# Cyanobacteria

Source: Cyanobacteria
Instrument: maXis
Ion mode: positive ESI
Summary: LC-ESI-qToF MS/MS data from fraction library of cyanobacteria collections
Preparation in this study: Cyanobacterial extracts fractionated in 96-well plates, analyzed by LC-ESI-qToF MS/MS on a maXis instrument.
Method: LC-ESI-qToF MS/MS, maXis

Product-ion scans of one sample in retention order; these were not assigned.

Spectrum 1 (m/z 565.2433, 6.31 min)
304.0480 96
345.2539 111
519.2311 122
521.2180 136
522.2234 138
547.2336 127
550.0060 101
550.2203 280
551.2209 125
565.2447 999

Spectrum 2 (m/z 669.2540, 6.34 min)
551.2300 222
553.2426 190
554.2515 143
567.2271 286
568.2250 106
582.2464 378
583.2512 112
666.2269 104
667.2381 219
669.2549 999

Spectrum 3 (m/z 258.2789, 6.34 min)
116.0305 105
170.0191 84
173.1290 88
179.9644 166
180.9937 130
214.9192 103
217.1188 122
243.2226 86
256.3029 162
258.2799 999

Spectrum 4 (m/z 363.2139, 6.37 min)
121.0729 66
137.0617 59
178.0875 68
184.0242 62
215.0423 68
246.1557 60
291.1717 70
321.2234 62
329.0282 71
363.2137 999

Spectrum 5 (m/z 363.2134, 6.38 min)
102.9967 34
149.9613 45
163.9682 36
227.9697 34
242.2927 34
286.3103 50
309.9945 34
354.2770 36
361.2249 58
363.2141 999

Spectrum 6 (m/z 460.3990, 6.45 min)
203.0939 47
261.1422 28
313.2737 61
337.1667 42
405.2350 49
419.1823 37
441.3320 36
457.3838 37
458.3357 34
460.4004 999

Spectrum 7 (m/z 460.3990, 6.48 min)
144.1031 14
199.0932 9
236.1505 12
313.2655 14
315.1876 16
396.7389 8
414.2509 8
415.1748 8
441.3322 28
460.4004 999

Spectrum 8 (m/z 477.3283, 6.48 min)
152.0004 45
153.0081 46
169.0672 44
268.1353 48
342.2398 45
369.6785 53
398.1759 44
437.3071 48
467.8714 44
477.3284 999

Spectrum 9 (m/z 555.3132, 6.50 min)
124.0093 70
166.0207 83
243.0241 70
275.1383 67
321.2192 70
353.2024 70
552.3599 317
553.2449 141
553.3599 73
555.3135 999

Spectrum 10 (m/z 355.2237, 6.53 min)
139.0656 77
172.0991 87
189.1345 77
203.0727 77
215.0303 143
236.0969 91
265.2465 98
316.2275 82
353.2064 137
355.2256 999

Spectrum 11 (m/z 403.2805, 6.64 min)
196.0887 81
201.0637 78
202.0922 93
235.0334 81
235.1311 96
362.1544 78
365.1671 76
401.2202 91
401.2791 138
403.2806 999

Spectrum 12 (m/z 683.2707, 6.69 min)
533.2197 39
553.2462 81
554.2441 109
555.2504 39
567.2221 58
568.2269 45
582.2471 152
583.2495 61
584.2583 37
683.2712 999

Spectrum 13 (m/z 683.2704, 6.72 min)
355.2315 38
533.2274 63
553.2443 92
554.2521 73
565.2391 51
567.2243 153
569.2327 43
582.2471 166
583.2524 59
683.2700 999

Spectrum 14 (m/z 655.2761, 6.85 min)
305.2124 181
479.2406 326
480.2559 130
501.2230 150
566.2447 128
581.2399 556
582.2414 167
653.2488 130
653.4123 207
655.2731 999

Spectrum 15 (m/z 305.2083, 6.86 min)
121.0181 42
125.0622 38
160.1276 39
185.1124 34
275.1420 35
280.1326 44
289.2108 80
303.1903 94
303.2218 55
305.2091 999

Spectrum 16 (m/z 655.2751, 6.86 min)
398.8833 98
479.2433 178
480.2433 171
481.2290 108
501.2275 122
502.2273 92
538.2517 197
581.2397 892
582.2368 369
655.2766 999

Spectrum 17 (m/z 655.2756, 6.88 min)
305.2109 86
323.2127 79
479.2451 98
501.2351 185
568.1923 121
569.2067 122
581.2382 291
582.2461 139
653.4206 117
655.2732 999

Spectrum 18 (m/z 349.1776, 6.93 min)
121.0242 142
177.0842 95
218.1276 88
259.1320 420
270.3112 103
293.0651 89
309.2027 109
329.2074 103
347.2151 188
349.1773 999

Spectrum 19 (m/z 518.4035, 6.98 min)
104.1079 171
150.9471 87
233.1363 89
243.1323 165
252.1484 91
309.0413 96
315.1585 98
440.4797 87
515.4146 114
518.4055 999

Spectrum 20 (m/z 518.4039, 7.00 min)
104.1040 88
132.1075 58
444.7047 56
458.2828 59
477.6857 56
487.7819 56
515.4160 57
516.3149 62
516.4156 64
518.4046 999

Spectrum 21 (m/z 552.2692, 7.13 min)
151.0793 168
205.0140 230
343.1535 175
351.1815 155
368.7799 220
449.2361 172
464.2265 268
471.4771 179
523.2700 340
552.2693 999

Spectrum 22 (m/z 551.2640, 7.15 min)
329.3951 52
461.2314 65
464.2193 51
482.8575 51
523.2662 59
533.2516 75
534.2647 66
547.3860 50
548.2803 79
551.2639 999

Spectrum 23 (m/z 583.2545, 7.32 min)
421.2349 155
494.2652 145
539.2252 232
553.2802 172
565.2535 207
568.2291 373
569.2310 207
570.2320 151
581.3109 999
583.2485 836

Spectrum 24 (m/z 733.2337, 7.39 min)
173.0792 122
381.2364 130
524.2369 122
525.2485 315
539.2733 223
551.2375 128
553.2409 377
554.2504 136
567.2630 451
733.2355 999

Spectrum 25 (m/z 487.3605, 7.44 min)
113.0043 95
171.0276 90
236.1457 81
301.1891 90
352.9071 82
371.2036 95
387.1222 98
395.8164 104
405.1077 101
487.3634 999

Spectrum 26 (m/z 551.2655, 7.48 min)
451.2402 46
463.2102 51
474.2077 33
493.2833 35
521.2576 33
523.2723 49
533.2574 55
534.2518 49
548.3455 44
551.2657 999

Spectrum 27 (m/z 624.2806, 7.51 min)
465.2278 144
487.2270 115
501.2325 162
502.2426 112
503.2421 142
546.2489 144
547.2546 191
606.2700 843
607.2709 265
624.2786 999

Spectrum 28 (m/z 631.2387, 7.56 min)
456.1176 101
509.2541 492
510.2591 109
519.1901 116
523.2390 168
537.2498 105
538.2579 275
551.2697 160
552.2692 109
631.2421 999

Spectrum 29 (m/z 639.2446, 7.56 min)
305.2033 204
331.2267 727
332.2278 222
355.2234 175
493.2237 289
503.2173 152
552.2334 675
553.2473 351
611.2445 152
639.2470 999

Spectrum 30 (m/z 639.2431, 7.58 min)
331.2212 105
505.1790 97
508.2445 122
537.2167 165
538.2142 89
552.2376 385
553.2424 152
554.2416 108
565.2026 113
639.2437 999

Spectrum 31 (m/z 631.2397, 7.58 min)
509.2528 489
510.2585 166
511.2549 102
523.2245 97
523.2635 164
524.2747 94
537.2466 211
538.2542 105
552.2769 97
631.2404 999

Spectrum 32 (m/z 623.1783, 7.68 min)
363.1156 114
465.1530 156
482.4919 122
507.1305 118
510.1482 128
565.1660 109
580.1502 139
615.0093 118
621.4446 132
623.1825 999

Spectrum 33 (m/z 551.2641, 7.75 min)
253.1006 74
450.2457 62
460.2217 79
461.2242 99
463.2105 114
523.2720 146
533.2559 213
534.2509 131
549.3091 71
551.2648 999

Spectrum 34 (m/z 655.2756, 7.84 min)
385.1855 142
504.2068 110
510.2577 107
519.2309 153
548.2062 122
550.2604 97
568.2655 405
569.2696 278
653.2525 216
655.2734 999

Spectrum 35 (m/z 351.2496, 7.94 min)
208.1449 199
210.1520 107
249.1439 999
250.1501 186
309.1404 131
333.2410 199
349.1786 122
349.2098 150
349.2351 186
351.2487 450

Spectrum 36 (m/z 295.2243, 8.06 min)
123.0669 75
197.0235 77
211.0621 70
230.0203 84
242.1344 81
278.1836 83
292.7182 80
293.2489 118
293.7235 75
295.2233 999

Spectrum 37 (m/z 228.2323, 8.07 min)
158.9634 65
163.1483 59
166.1130 82
176.0664 55
184.1021 45
186.9565 65
203.0262 55
210.2202 72
215.0213 109
228.2315 999

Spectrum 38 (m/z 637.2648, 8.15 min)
487.2159 72
491.2452 81
506.2517 84
518.2258 161
519.2379 63
546.2283 311
547.2298 101
550.2192 298
551.2243 123
637.2654 999

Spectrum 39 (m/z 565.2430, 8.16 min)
433.2250 105
464.2238 118
475.2482 153
493.2646 308
521.2507 281
537.2480 176
538.2521 182
547.2316 137
548.2385 98
565.2440 999

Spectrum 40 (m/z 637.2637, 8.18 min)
473.2462 90
507.2685 100
546.2280 289
547.2274 122
550.2239 281
551.2262 158
552.2266 138
553.2787 113
577.2580 144
637.2630 999

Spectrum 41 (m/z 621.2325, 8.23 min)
472.2259 98
474.2436 302
475.2456 264
490.2361 82
499.2134 100
500.2214 178
534.2264 152
535.2324 112
619.2169 298
621.2343 999

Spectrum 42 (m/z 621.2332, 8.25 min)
472.2246 71
473.2290 87
474.2410 225
475.2462 101
489.2201 47
499.2092 69
500.2206 93
534.2249 95
619.2165 162
621.2336 999

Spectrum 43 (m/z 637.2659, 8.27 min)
430.9136 100
472.2209 88
516.2069 119
544.2113 125
546.2363 105
548.2061 111
550.2200 218
551.2220 181
635.2468 999
637.2642 684

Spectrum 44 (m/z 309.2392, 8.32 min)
135.1180 70
215.0415 70
215.1058 85
236.0933 92
249.1006 82
250.1055 311
251.1125 201
270.8567 84
307.2267 238
309.2384 999

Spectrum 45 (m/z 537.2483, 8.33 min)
311.1722 64
350.1900 76
350.2980 82
426.6561 61
449.2274 74
521.2723 91
522.2043 70
534.8410 108
535.2689 67
537.2456 999

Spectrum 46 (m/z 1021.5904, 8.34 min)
131.9833 64
226.9529 151
264.0642 69
278.0705 66
326.1204 64
366.9056 62
519.7876 69
523.5265 68
950.6435 72
1021.5894 999

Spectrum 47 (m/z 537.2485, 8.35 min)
203.1006 57
268.3080 61
277.0792 60
477.3463 51
478.2370 202
479.2405 105
493.2582 85
494.2708 92
521.5087 81
537.2471 999

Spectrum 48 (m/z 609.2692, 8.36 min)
407.2318 114
477.2269 115
503.2556 140
531.2350 183
549.2444 167
550.2560 118
559.2326 132
560.2313 150
591.2591 117
609.2708 999

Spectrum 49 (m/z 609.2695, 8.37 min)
477.2354 65
503.2334 62
504.2510 58
531.2336 61
532.2442 49
550.2543 93
559.2363 61
591.2637 90
607.2358 48
609.2706 999

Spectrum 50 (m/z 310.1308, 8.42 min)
214.1012 97
216.1202 96
237.1009 147
238.1040 150
244.1070 201
251.1176 999
252.1089 289
259.1151 122
264.1111 136
273.1108 226

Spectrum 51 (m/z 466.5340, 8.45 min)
289.1000 106
327.9384 91
337.2368 87
372.2012 104
384.3197 104
417.1974 95
431.2650 91
433.2511 97
464.3184 133
466.5337 999

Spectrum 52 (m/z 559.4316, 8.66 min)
210.1204 33
219.0731 35
226.9516 35
235.1371 34
288.9243 38
400.6689 37
506.3050 35
513.2879 35
557.3470 47
559.4299 999

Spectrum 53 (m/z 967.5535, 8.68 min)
125.1333 99
613.3569 109
660.3705 119
665.2923 156
880.5148 138
889.3004 105
921.5113 292
922.5178 257
923.5127 109
967.5633 999

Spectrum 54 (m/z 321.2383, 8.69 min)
214.0763 127
222.0906 139
236.0966 133
237.1024 172
251.1185 999
258.1239 235
267.1314 321
273.1137 258
274.1400 389
321.2361 229

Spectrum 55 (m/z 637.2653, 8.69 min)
158.9658 100
491.2459 215
492.2445 133
501.2272 245
535.2355 96
536.2404 83
550.2571 330
551.2564 208
563.2188 116
637.2656 999

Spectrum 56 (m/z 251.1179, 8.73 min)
137.0967 78
177.0453 72
203.9161 72
208.0807 72
223.1488 89
230.1385 77
236.0911 78
239.1496 72
249.1184 102
251.1183 999

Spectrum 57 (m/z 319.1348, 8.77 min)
236.0956 71
237.1186 86
243.0984 55
251.1187 999
258.1242 205
267.1311 160
274.1392 369
280.1171 92
289.1273 118
303.1249 81

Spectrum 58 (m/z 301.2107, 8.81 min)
119.0861 76
153.1291 83
182.0559 84
222.2340 97
239.2389 112
240.2405 139
257.2518 128
258.2501 544
299.1889 78
301.2108 999

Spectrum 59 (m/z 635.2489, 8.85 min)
488.2159 44
499.2110 119
500.2175 150
503.2455 82
504.2502 67
516.2195 40
548.2399 193
549.2441 66
550.2551 64
635.2499 999

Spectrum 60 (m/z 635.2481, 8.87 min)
499.2100 88
500.2166 192
501.2220 85
503.2392 62
504.2504 92
546.2168 110
548.2376 276
549.2463 75
550.2480 83
635.2479 999

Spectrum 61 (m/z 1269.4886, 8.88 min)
421.9381 90
437.1868 120
530.8677 97
548.2448 115
633.2357 519
634.2352 141
635.2484 999
636.2447 277
637.2580 160
638.2648 92

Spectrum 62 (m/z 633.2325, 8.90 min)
487.2123 222
497.1891 280
498.2009 334
499.2048 280
500.2143 180
501.2180 264
546.2278 274
547.2242 204
548.2358 284
633.2328 999

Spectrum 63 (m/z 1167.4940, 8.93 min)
533.2563 210
534.2564 231
535.2693 999
536.2726 569
633.2324 432
634.2360 200
635.2487 130
637.2647 284
638.2588 100
639.2762 122

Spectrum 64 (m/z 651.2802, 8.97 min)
491.2428 100
492.2456 31
501.2249 41
535.2328 37
550.2573 288
551.2614 132
552.2615 65
563.2285 30
564.2313 28
651.2821 999

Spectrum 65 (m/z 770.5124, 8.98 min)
580.4575 92
622.4655 108
679.4885 79
681.4993 165
682.4985 127
697.4830 93
735.4774 111
736.4787 87
753.4862 74
770.5128 999

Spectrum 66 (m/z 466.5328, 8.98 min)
177.1641 44
242.2840 71
251.1187 400
260.1242 81
261.1202 48
273.1185 70
278.1042 59
310.1377 46
326.1347 51
466.5360 999

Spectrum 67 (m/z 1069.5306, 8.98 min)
344.3384 87
362.7249 90
454.1727 88
491.2566 101
533.2531 120
534.2559 121
535.2730 999
536.2739 362
607.4318 134
787.4871 88

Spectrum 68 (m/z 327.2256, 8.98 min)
229.0847 70
230.1087 45
236.0928 84
237.1044 66
251.1180 999
252.1197 48
260.1227 60
273.1116 111
274.1377 42
327.2280 80

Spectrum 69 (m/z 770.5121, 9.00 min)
580.4542 67
622.4643 71
640.4801 63
679.4863 43
681.4995 242
682.5051 62
735.4755 121
736.4749 43
753.4858 112
770.5142 999

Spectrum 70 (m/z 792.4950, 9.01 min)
162.0143 196
358.2333 237
651.3835 147
701.4544 272
719.4761 999
720.4782 205
721.4924 193
750.5861 136
789.5176 175
792.4943 960

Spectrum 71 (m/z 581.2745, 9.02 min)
451.2170 95
476.2306 130
477.2275 174
517.2913 109
521.2511 146
549.2583 104
550.2542 266
551.2618 147
553.2780 196
581.2750 999

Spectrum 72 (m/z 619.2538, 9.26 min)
339.2569 125
356.2820 71
484.2263 86
500.2160 94
515.2416 67
559.2344 92
560.2330 139
573.2428 103
617.4597 186
619.2531 999

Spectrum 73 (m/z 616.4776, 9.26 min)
241.1751 636
270.2477 605
504.2437 858
515.2391 656
517.2213 636
528.2142 928
543.2441 596
559.2316 838
613.3463 838
616.4790 999

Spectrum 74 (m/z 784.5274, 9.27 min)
594.4648 65
636.4724 80
637.4783 66
695.5189 290
696.5206 84
697.5139 70
749.4888 97
767.5001 164
768.5078 76
784.5268 999

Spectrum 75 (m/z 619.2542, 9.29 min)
484.2268 43
499.2162 46
515.2388 69
550.2596 50
559.2327 54
561.2411 53
573.2462 51
617.2420 43
617.4169 50
619.2563 999

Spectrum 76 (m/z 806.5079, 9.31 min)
162.0125 244
226.9447 134
372.2460 206
373.2538 104
561.4073 104
595.4786 128
733.4941 637
734.4883 252
735.4881 124
806.5134 999

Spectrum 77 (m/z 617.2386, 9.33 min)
342.2140 48
498.2010 55
513.2203 65
519.3477 50
525.2109 62
532.1749 53
557.2155 82
600.4653 51
615.4111 85
617.2380 999

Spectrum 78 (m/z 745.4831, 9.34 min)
211.1226 83
311.2565 83
385.2342 108
569.4448 80
575.5071 94
635.3184 114
724.3338 117
724.3844 118
741.9786 83
745.4862 999

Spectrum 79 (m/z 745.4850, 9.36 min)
137.1335 100
403.3023 72
472.8953 76
483.3523 98
569.4456 87
610.2789 72
724.3400 135
741.5176 76
743.5350 76
745.4836 999

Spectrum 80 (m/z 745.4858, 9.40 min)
176.0742 87
215.0767 90
236.1668 79
292.1531 79
456.8324 102
537.4863 84
569.4534 184
708.4721 92
709.3915 142
745.4830 999

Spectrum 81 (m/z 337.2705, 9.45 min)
135.0558 75
157.9939 75
261.1781 77
291.0897 73
293.2226 71
317.2935 81
323.1376 78
325.1620 98
335.2525 108
337.2719 999

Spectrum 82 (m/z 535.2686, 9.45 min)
188.1040 68
222.1477 75
443.1243 70
447.2215 68
447.2383 81
462.2452 83
508.2785 127
512.9912 83
533.2552 127
535.2693 999

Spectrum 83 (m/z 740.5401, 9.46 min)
149.0948 113
191.1872 115
306.2424 115
569.4573 120
676.4468 136
710.3932 113
736.4713 152
737.4135 124
737.4969 161
740.5428 999

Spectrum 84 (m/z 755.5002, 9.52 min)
261.2167 83
282.2482 71
594.4696 132
595.4863 128
640.4739 218
641.4708 90
643.4728 84
736.5416 99
753.3744 69
755.5024 999

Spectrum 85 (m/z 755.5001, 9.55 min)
180.9533 37
279.0969 39
417.2779 39
533.0474 37
594.4703 78
605.4653 37
640.4720 134
641.4822 49
752.3467 50
755.5005 999

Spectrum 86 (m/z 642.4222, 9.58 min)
170.0448 108
195.9743 117
245.2252 119
593.1004 110
621.7432 128
634.8627 130
635.4295 110
639.2751 177
640.4327 263
642.4185 999

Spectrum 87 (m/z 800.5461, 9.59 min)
226.9536 131
229.1032 105
311.2633 97
355.8509 95
624.5178 202
724.3034 97
765.4274 101
781.5527 124
797.6257 116
800.5453 999

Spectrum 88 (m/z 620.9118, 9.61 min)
145.1070 197
207.0763 182
208.0655 212
214.2221 189
375.1895 186
399.2119 182
483.2688 178
617.5115 304
618.4441 200
620.9105 999

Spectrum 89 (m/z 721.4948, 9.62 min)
226.9490 138
304.2601 107
435.2819 454
451.2815 113
490.2811 114
647.4266 188
651.4928 155
718.8129 125
719.5082 118
721.4965 999

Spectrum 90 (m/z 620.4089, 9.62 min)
275.2104 120
310.2284 202
328.2455 126
346.2572 196
599.4877 116
617.4396 114
617.5095 270
618.5130 316
618.6206 111
620.4078 999

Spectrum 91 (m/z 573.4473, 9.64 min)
142.9389 100
169.0968 62
177.1086 64
215.1792 60
226.9851 61
347.2882 63
451.3696 56
531.5289 60
571.3074 58
573.4462 999

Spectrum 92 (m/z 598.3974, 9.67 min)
260.2528 129
430.9017 129
483.3622 129
555.3084 141
594.7219 129
595.3718 284
595.9196 154
596.3781 263
596.4210 198
598.3962 999

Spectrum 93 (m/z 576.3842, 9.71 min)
164.9173 121
186.2116 65
210.9210 98
488.2042 64
565.8910 92
573.4511 70
574.2787 171
574.4104 99
574.4644 70
576.3826 999

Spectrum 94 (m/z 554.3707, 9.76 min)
133.0841 62
142.9391 63
145.0952 64
417.2456 68
439.8161 66
468.8146 61
551.2736 62
551.3637 129
552.4023 125
554.3724 999

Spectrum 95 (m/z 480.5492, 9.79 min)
111.1143 50
209.0515 43
237.1035 41
324.2256 38
339.2347 40
393.2858 42
444.2597 40
459.4038 39
461.0945 41
480.5493 999

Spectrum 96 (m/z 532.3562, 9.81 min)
121.1009 60
157.0983 62
221.1427 62
226.9425 74
393.2410 77
507.2697 58
521.8529 116
530.3909 102
530.5206 332
532.3568 999

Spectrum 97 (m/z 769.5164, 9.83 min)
226.9537 169
359.1597 112
430.9100 135
498.9013 117
566.8926 134
595.5223 213
654.4866 105
655.4921 113
767.4023 102
769.5209 999

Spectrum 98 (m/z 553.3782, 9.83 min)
142.9352 156
243.1858 104
404.2352 96
475.3146 98
508.5541 100
509.2545 113
510.8483 96
542.3847 100
551.3337 417
553.3784 999

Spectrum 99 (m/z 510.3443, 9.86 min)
226.9556 115
256.2619 152
284.3089 103
447.3231 107
496.3569 105
500.3821 115
507.3141 111
508.5485 999
508.8054 101
510.3466 750

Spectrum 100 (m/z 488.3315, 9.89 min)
166.0902 83
288.9210 127
328.7213 88
351.2085 88
387.3185 93
477.3426 109
478.3351 95
478.3656 112
485.7830 166
488.3296 999

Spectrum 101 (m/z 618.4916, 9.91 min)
293.2106 88
311.2230 835
312.2267 307
328.2467 125
346.2551 112
582.4717 222
583.4773 132
600.4842 226
601.4938 120
618.4928 999

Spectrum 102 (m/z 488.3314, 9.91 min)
171.8716 73
302.1876 67
372.2044 70
417.2089 82
439.8369 86
472.7267 93
477.3233 79
485.2823 143
486.3524 159
488.3297 999

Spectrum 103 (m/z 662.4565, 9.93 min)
316.2215 142
317.2091 115
318.2104 105
320.8521 92
358.2331 161
360.2420 92
425.3466 80
659.4625 101
660.4222 82
662.4573 999

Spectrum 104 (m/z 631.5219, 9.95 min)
158.9612 93
310.2358 143
346.2527 87
347.2601 78
362.9312 102
430.9184 92
613.5128 253
628.4625 117
629.4261 104
631.5277 999

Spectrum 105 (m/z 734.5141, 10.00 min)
207.2054 73
313.2823 72
347.1614 72
501.1150 73
662.4658 73
663.4601 89
666.4056 107
731.7306 72
732.4506 80
734.5190 999

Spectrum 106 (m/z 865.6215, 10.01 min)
158.9683 98
232.8813 93
357.2794 89
466.5293 124
583.2479 93
621.6046 117
734.5324 98
768.3618 96
774.8281 98
865.6197 999

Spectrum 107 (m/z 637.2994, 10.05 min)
158.9681 443
190.0826 487
226.9565 999
362.9286 452
430.9134 660
517.2626 443
563.2243 573
569.3193 582
622.4582 782
637.3072 886

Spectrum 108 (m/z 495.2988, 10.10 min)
214.1582 45
226.9532 181
288.9134 36
302.0941 38
321.2758 36
471.3249 34
492.5498 52
493.3488 34
493.5510 64
495.2997 999

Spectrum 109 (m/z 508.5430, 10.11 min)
142.9393 161
183.2118 106
226.9471 161
255.0611 115
256.2598 187
285.2951 112
320.2350 99
422.7311 101
451.7703 104
508.5423 999

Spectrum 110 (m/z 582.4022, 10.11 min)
143.9419 82
164.9198 132
175.9527 101
233.1759 84
277.1056 97
430.9172 156
535.3565 84
548.3182 93
580.4504 101
582.4024 999

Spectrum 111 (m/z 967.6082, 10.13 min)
362.9102 45
441.2949 50
494.5698 82
495.2995 999
495.5639 63
496.3063 366
497.3037 130
498.5078 49
596.4790 52
967.6130 265

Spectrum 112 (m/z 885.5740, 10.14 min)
293.9008 82
410.4713 102
413.2668 181
414.2690 132
495.2990 999
495.5750 91
496.3034 346
497.2983 92
610.2656 129
885.5748 176

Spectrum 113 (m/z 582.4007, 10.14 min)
62.9633 70
164.9171 65
202.0979 78
248.1982 88
305.1633 94
342.2214 67
548.8638 72
579.7034 77
580.3480 101
582.4011 999

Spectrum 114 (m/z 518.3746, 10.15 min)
361.1850 656
362.1930 470
451.3741 999
452.3824 457
453.3751 403
465.1118 331
473.3138 518
474.3226 439
516.3768 463
518.3813 578

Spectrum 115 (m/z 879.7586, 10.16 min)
413.2691 53
451.3741 999
452.3781 277
453.3804 73
583.2525 73
599.5369 49
675.3853 62
702.9275 45
876.5847 63
877.4819 140

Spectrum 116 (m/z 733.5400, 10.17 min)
275.0289 102
288.9268 82
347.1649 82
356.1890 80
360.1551 82
432.3766 100
435.2865 93
465.2789 84
662.4518 139
733.5422 999

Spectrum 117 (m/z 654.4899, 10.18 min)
157.9886 53
212.2344 52
226.9485 61
265.1388 53
320.2705 63
367.2295 52
592.4903 54
628.8496 52
652.4213 72
654.4903 999

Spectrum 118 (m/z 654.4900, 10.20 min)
237.1250 15
316.0960 15
508.2730 15
594.4612 22
620.4391 20
636.4828 20
651.2235 17
651.4614 25
652.4207 28
654.4907 999
